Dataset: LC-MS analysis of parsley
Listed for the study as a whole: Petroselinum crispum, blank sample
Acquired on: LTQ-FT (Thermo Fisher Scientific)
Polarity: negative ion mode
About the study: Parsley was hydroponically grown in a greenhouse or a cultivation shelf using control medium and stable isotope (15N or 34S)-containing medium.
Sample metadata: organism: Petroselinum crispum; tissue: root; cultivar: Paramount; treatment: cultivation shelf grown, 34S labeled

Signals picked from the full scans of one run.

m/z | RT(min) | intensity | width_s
517.7197 | 24.88 | 3.1e4 | 15
1247.4814 | 24.88 | 3.1e4 | 11
487.1670 | 24.88 | 3.1e4 | 18
612.6505 | 24.88 | 3.1e4 | 15
921.3116 | 24.88 | 2.8e4 | 13
750.2121 | 24.88 | 2.8e4 | 15
967.4350 | 24.88 | 2.8e4 | 15
1120.6238 | 24.88 | 2.6e4 | 13
562.0764 | 24.88 | 2.6e4 | 15
1124.1289 | 24.88 | 2.5e4 | 13
959.6857 | 24.88 | 2.5e4 | 15
747.0934 | 24.88 | 2.3e4 | 15
748.6494 | 24.88 | 2.1e4 | 15
561.1988 | 24.88 | 2.1e4 | 15
675.7570 | 24.88 | 1.9e4 | 15
610.5689 | 24.88 | 1.9e4 | 15
1127.6557 | 24.88 | 1.8e4 | 13
1122.3733 | 24.88 | 1.8e4 | 15
1125.8890 | 24.88 | 1.7e4 | 13
481.1363 | 24.88 | 1.7e4 | 15
1091.3818 | 24.88 | 1.6e4 | 9
479.8515 | 24.88 | 1.5e4 | 11
443.1407 | 24.88 | 1.5e4 | 15
439.0928 | 24.88 | 1.5e4 | 22
715.2431 | 24.88 | 1.5e4 | 15
846.0828 | 24.88 | 1.5e4 | 15
673.2257 | 24.88 | 1.5e4 | 18
518.8406 | 24.88 | 1.4e4 | 18
847.0792 | 24.88 | 1.4e4 | 15
703.2250 | 24.88 | 1.4e4 | 15
227.0773 | 24.88 | 1.4e4 | 43
480.4930 | 24.88 | 1.3e4 | 15
453.1224 | 24.88 | 1.3e4 | 20
1343.8991 | 24.88 | 1.3e4 | 18
424.1460 | 24.91 | 3.1e4 | 13
519.2154 | 24.91 | 3.0e4 | 15
562.9568 | 24.91 | 2.9e4 | 15
677.0300 | 24.91 | 2.6e4 | 15
516.9750 | 24.91 | 2.6e4 | 15
563.8399 | 24.91 | 2.1e4 | 15
207.0875 | 24.91 | 2.0e4 | 13
560.3240 | 24.91 | 2.0e4 | 15
539.1253 | 24.91 | 1.7e4 | 20
483.7264 | 24.91 | 1.6e4 | 15
615.7994 | 24.91 | 1.5e4 | 15
427.1457 | 24.91 | 1.4e4 | 18
845.0877 | 24.91 | 1.4e4 | 15
482.1043 | 24.91 | 1.3e4 | 15
674.4889 | 24.91 | 1.3e4 | 15
375.1064 | 24.95 | 5.4e4 | 18
572.1459 | 24.95 | 4.6e4 | 16
690.9216 | 24.95 | 1.6e4 | 16
552.7412 | 24.95 | 1.4e4 | 22
661.1832 | 24.99 | 4.1e4 | 11
545.2091 | 24.99 | 1.6e4 | 11
635.2405 | 25.02 | 3.0e4 | 16
253.0930 | 25.02 | 1.3e4 | 18
737.2712 | 25.17 | 3.6e4 | 26
547.1879 | 25.25 | 7.3e4 | 14
295.1033 | 25.25 | 1.4e4 | 37
795.2768 | 25.34 | 1.4e4 | 20
381.1302 | 25.42 | 2.3e4 | 15
422.0926 | 25.59 | 4.3e4 | 13
562.1188 | 25.72 | 1.2e4 | 10
481.0869 | 25.93 | 3.0e4 | 12
339.1296 | 25.97 | 3.7e4 | 14
608.1567 | 26.01 | 3.6e4 | 22
368.0985 | 26.05 | 3.9e4 | 31
538.1081 | 26.09 | 4.5e4 | 12
295.1033 | 26.09 | 2.2e4 | 10
537.1459 | 26.09 | 2.0e4 | 24
795.2768 | 26.21 | 1.7e4 | 12
875.2668 | 26.25 | 2.6e4 | 10
409.1713 | 26.37 | 1.5e4 | 32
239.0396 | 26.54 | 1.7e4 | 23
517.1771 | 26.59 | 4.4e4 | 21
267.1085 | 26.63 | 1.3e4 | 13
482.0510 | 26.72 | 2.4e4 | 18
350.0715 | 26.72 | 1.5e4 | 18
535.1665 | 26.89 | 3.6e4 | 20
368.0985 | 26.93 | 4.4e4 | 20
608.1566 | 26.97 | 4.1e4 | 10
537.1457 | 27.01 | 2.3e4 | 13
429.1611 | 27.01 | 2.0e4 | 13
441.1611 | 27.01 | 1.3e4 | 15
695.1871 | 27.14 | 1.4e4 | 13
457.1561 | 27.18 | 2.7e4 | 26
911.2886 | 27.18 | 2.6e4 | 16
675.1986 | 27.18 | 1.9e4 | 13
517.1773 | 27.23 | 4.6e4 | 13
411.1506 | 27.23 | 4.3e4 | 23
749.2355 | 27.31 | 1.8e4 | 18
449.1300 | 27.48 | 1.4e4 | 12
425.1299 | 27.56 | 1.8e4 | 21
535.1667 | 27.60 | 2.1e4 | 13
419.1194 | 27.60 | 1.8e4 | 23
599.1089 | 27.63 | 1.7e4 | 21
301.0928 | 27.63 | 1.5e4 | 26
823.2718 | 27.67 | 3.3e4 | 16
597.2036 | 27.67 | 2.1e4 | 16
